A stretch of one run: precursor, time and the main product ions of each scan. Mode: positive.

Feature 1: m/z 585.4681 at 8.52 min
#mz INTENSITY
226.952 7
238.168 7
239.132 7
245.067 8
257.230 8
267.235 7
287.324 7
301.146 7
303.164 17
315.145 7
317.175 17
327.189 9
330.220 8
331.231 10
343.225 9
345.249 10
397.349 9
412.368 10
582.436 9
582.873 10
583.456 54
585.469 100

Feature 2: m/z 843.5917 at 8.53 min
#mz INTENSITY
226.952 4
267.167 4
333.180 6
363.944 4
400.251 4
436.042 4
513.381 4
531.400 5
587.339 5
603.442 4
623.422 4
773.568 4
815.098 4
821.589 5
823.243 4
835.004 4
839.568 7
839.970 4
840.796 5
841.577 18
841.931 7
843.592 100

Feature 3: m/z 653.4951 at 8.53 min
#mz INTENSITY
115.110 7
256.128 10
286.196 7
301.017 7
317.197 8
319.153 12
342.881 8
364.775 7
371.244 14
399.212 8
399.280 7
400.225 11
401.230 100
402.232 30
407.761 8
628.098 7
640.458 12
650.464 10
651.452 18
651.520 21
651.973 8
653.495 60

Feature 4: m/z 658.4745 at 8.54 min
#mz INTENSITY
173.151 5
272.206 5
317.176 5
387.279 4
401.232 100
402.233 27
403.241 6
427.294 5
429.278 5
654.505 5
655.466 13
656.466 6
658.473 41

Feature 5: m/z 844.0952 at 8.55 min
#mz INTENSITY
285.243 4
304.978 4
362.925 6
526.860 4
532.398 4
573.422 6
585.343 4
587.354 6
589.362 4
601.483 4
604.386 6
687.517 4
720.412 4
780.553 6
840.567 7
840.655 4
841.586 16
842.065 7
842.158 4
842.235 4
842.581 19
844.094 100

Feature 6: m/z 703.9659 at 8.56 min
#mz INTENSITY
158.966 4
226.952 17
261.108 6
261.146 5
265.960 5
293.137 6
319.185 7
362.924 8
365.130 7
417.227 6
430.909 7
592.352 5
668.956 6
669.467 100
669.967 59
670.473 32
670.563 4
670.976 21
671.472 5
700.509 7
701.493 41
702.137 4

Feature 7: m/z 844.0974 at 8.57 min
#mz INTENSITY
169.124 5
211.094 4
226.947 5
265.966 6
279.159 4
349.209 4
389.268 4
501.440 4
561.296 4
677.475 5
773.557 5
807.544 8
817.446 4
822.218 4
826.820 4
840.563 4
840.638 4
841.587 10
841.674 7
841.990 4
842.581 14
844.090 100

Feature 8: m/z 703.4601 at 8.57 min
#mz INTENSITY
129.987 4
226.951 14
261.149 4
365.131 5
430.910 7
457.318 5
637.444 4
668.456 10
668.953 4
669.466 100
669.967 73
670.468 24
670.970 12
671.470 7
699.496 6
700.504 11
701.501 27

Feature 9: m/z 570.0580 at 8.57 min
#mz INTENSITY
117.073 13
129.990 17
151.110 12
158.966 21
198.997 14
206.069 14
212.055 14
226.224 16
226.956 28
275.166 19
315.152 16
316.164 27
327.223 13
343.221 16
352.164 18
365.128 14
459.349 17
475.178 14
567.392 23
567.456 20
568.448 18
570.059 100

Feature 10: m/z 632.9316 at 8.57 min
#mz INTENSITY
158.966 16
183.062 13
197.119 13
226.956 34
315.206 12
347.212 25
348.223 13
349.248 12
359.212 14
362.923 17
369.264 12
379.250 14
430.911 14
553.732 13
565.443 20
566.452 15
614.419 15
629.445 24
629.478 34
630.468 24
630.945 28
632.934 100

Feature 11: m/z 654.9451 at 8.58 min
#mz INTENSITY
173.153 30
185.135 32
226.955 12
235.091 13
243.177 14
399.216 13
401.229 100
402.232 20
402.285 10
411.365 10
427.322 11
429.292 20
429.338 13
486.335 11
487.319 13
651.456 20
651.505 34
652.455 40
652.502 14
652.609 10
652.949 15
654.942 79

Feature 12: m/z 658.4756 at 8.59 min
#mz INTENSITY
115.114 11
173.152 24
174.160 7
175.133 12
185.134 14
214.155 22
243.177 10
301.221 8
317.171 9
377.227 10
401.230 100
402.236 31
411.365 7
429.280 8
487.319 7
495.271 9
631.941 8
654.945 24
655.445 32
655.944 10
656.473 24
658.472 63

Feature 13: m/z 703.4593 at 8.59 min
#mz INTENSITY
158.964 5
226.951 5
361.240 4
362.925 4
365.136 7
447.259 4
668.458 4
669.465 100
669.966 62
670.470 36
670.967 7
670.975 7
699.510 6
700.595 5
701.497 22
701.597 4

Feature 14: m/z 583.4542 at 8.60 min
#mz INTENSITY
158.964 7
197.078 16
308.216 7
309.219 9
328.199 11
345.157 7
369.172 9
430.344 7
433.178 9
475.967 8
488.781 7
512.332 7
514.098 7
514.423 8
516.482 10
521.506 7
552.403 8
580.500 7
581.413 9
581.440 11
581.897 9
583.453 100

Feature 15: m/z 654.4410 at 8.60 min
#mz INTENSITY
115.110 7
120.050 5
173.156 10
174.155 8
226.959 8
231.189 8
241.108 5
243.175 5
283.699 5
317.167 5
401.229 100
402.236 21
403.243 7
429.281 5
619.439 5
641.481 6
651.469 15
651.514 23
651.948 11
652.459 10
652.517 16
654.440 54

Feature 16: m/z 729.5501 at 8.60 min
#mz INTENSITY
165.055 4
403.233 5
445.270 7
475.304 4
487.325 5
685.436 100
686.438 54
687.443 16
688.437 8
725.577 4
727.540 9
729.544 36

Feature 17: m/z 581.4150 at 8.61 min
#mz INTENSITY
101.090 17
107.049 16
197.079 45
260.231 16
311.296 19
313.201 20
327.201 16
329.214 19
330.241 17
336.008 17
360.312 17
458.529 19
466.466 16
471.345 20
498.106 20
513.391 16
578.402 16
578.439 31
578.493 22
579.401 24
579.477 27
581.417 100

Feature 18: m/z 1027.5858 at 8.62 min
#mz INTENSITY
129.985 6
226.952 19
243.097 5
305.155 4
362.242 7
365.136 100
366.139 26
367.146 7
531.315 5
685.435 8
686.442 9
1025.702 5

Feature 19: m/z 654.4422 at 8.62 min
#mz INTENSITY
152.813 6
158.964 11
173.155 26
185.133 10
214.157 7
239.129 8
243.138 7
289.235 8
371.243 8
401.233 100
402.233 19
403.235 9
411.368 11
492.587 7
585.478 7
631.440 9
651.506 27
652.446 12
652.520 22
652.668 8
652.721 7
654.443 69

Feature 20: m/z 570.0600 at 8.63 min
#mz INTENSITY
129.986 6
144.104 6
158.962 10
164.922 7
202.024 6
204.076 6
226.951 17
300.294 6
307.100 6
394.662 7
430.897 6
471.699 7
499.383 10
500.421 6
503.393 6
506.476 7
538.379 6
555.443 7
567.447 11
567.502 6
568.419 9
570.057 100

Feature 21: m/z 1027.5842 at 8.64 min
#mz INTENSITY
226.949 7
362.236 9
362.921 4
365.136 100
366.136 35
685.437 17
686.439 7
687.439 6

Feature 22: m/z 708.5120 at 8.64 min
#mz INTENSITY
327.086 18
383.144 57
401.252 16
420.239 16
439.203 59
457.256 15
495.265 100
496.272 57
551.328 43
552.321 18
553.346 20
607.401 32
608.402 27
663.448 34
664.451 20
670.467 19
670.972 15
671.471 16
705.493 34
705.819 25
706.524 27
706.605 16

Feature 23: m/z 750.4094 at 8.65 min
#mz INTENSITY
147.117 15
219.091 10
471.148 12
523.232 10
653.313 12
654.324 10
669.459 12
669.971 11
686.427 12
693.351 18
693.415 10
694.352 19
695.351 13
709.382 100
710.387 34
710.520 9
711.379 66
712.377 24
746.547 9
747.521 19
747.556 12
748.516 24

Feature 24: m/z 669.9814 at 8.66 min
#mz INTENSITY
226.950 74
361.232 100
401.231 64
666.805 75
667.483 80

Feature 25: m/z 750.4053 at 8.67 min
#mz INTENSITY
333.065 7
387.205 9
449.142 6
463.270 8
631.439 11
647.486 7
653.321 10
654.327 7
660.956 6
685.437 18
686.452 7
693.354 9
694.351 9
709.382 100
710.383 36
711.377 41
711.456 8
712.379 19
713.377 7
746.524 8
747.539 13
748.517 18

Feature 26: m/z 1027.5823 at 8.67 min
#mz INTENSITY
226.950 6
365.137 100
366.137 26
367.139 6
685.442 11

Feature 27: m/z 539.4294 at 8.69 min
#mz INTENSITY
129.986 8
151.095 7
158.970 10
167.002 7
177.011 8
179.102 8
226.961 8
257.055 8
282.308 9
397.662 10
439.321 8
450.411 8
469.333 11
470.344 9
471.341 21
472.324 9
483.349 9
499.278 7
536.429 14
537.387 12
537.413 9
539.423 100

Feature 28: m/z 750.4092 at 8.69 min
#mz INTENSITY
331.151 9
401.228 6
441.285 6
457.278 7
463.318 6
487.184 8
507.184 9
637.285 8
653.310 8
685.437 8
693.351 21
694.348 9
695.349 11
696.330 5
709.379 100
710.382 24
710.534 6
711.380 69
712.378 14
747.538 17
747.998 6
748.525 10

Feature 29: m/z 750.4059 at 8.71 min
#mz INTENSITY
147.115 8
299.028 11
331.139 10
333.070 11
441.282 8
471.147 9
487.185 18
505.176 7
653.307 9
693.348 27
694.361 9
694.453 7
695.343 8
709.378 100
710.389 36
711.377 67
712.378 19
713.379 12
747.534 18
748.005 21
748.522 13
748.569 10

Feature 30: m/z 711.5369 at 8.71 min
#mz INTENSITY
164.916 13
232.914 16
233.073 18
252.974 11
299.246 20
307.186 19
359.221 12
361.229 11
401.227 13
402.226 13
427.247 17
429.271 18
430.294 16
607.392 11
637.512 11
645.460 12
707.557 13
708.545 19
709.468 19
709.523 13
709.587 12
711.538 100

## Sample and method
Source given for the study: Homo sapiens
Instrument: maXis
Study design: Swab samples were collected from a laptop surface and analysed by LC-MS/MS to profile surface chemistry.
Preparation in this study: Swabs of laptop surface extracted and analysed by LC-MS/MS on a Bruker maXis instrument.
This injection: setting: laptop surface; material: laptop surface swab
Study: laptop v3
